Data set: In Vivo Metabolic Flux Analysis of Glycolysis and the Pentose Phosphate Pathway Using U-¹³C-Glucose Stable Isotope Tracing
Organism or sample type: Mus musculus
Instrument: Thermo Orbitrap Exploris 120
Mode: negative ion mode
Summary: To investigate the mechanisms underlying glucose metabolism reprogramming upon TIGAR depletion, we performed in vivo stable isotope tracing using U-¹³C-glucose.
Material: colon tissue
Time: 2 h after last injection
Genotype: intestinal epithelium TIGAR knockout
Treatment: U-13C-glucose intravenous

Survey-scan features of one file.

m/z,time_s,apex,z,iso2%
243.968,168,3.8e5,-,-
90.019,168,3.6e5,-,-
292.061,168,3.2e5,1,-
192.066,168,3.1e5,-,-
307.035,168,3.0e5,-,-
237.981,168,3.0e5,-,-
173.963,168,2.6e5,-,-
310.045,168,2.3e5,-,-
74.024,168,2.3e5,-,-
202.079,168,1.7e6,1,-
236.977,168,6.7e5,-,-
233.958,168,4.5e5,1,-
217.012,168,3.1e5,-,-
174.955,168,2.7e5,-,-
204.048,169,8.6e5,1,-
115.921,169,3.5e5,-,-
235.979,169,3.2e5,-,-
165.837,169,6.0e5,-,-
163.840,169,5.3e5,-,-
239.981,169,3.1e5,-,-
214.946,169,2.3e5,-,-
261.047,169,3.9e5,-,-
202.041,169,3.5e5,-,-
181.919,170,4.7e5,1,-
171.015,170,4.4e5,-,-
270.975,170,5.1e5,1,-
134.047,170,3.0e5,-,-
256.059,171,3.5e5,1,-
171.947,171,3.2e5,-,-
85.029,171,2.4e5,-,-
205.963,171,8.4e5,1,4
173.009,171,5.9e5,1,-
204.965,171,4.5e5,1,39
204.048,171,4.2e5,-,-
99.009,171,3.2e5,-,-
129.019,171,1.2e6,-,-
142.999,171,7.4e5,1,-
247.014,171,2.7e5,1,-
247.046,171,2.3e5,-,-
236.971,172,1.0e6,-,-
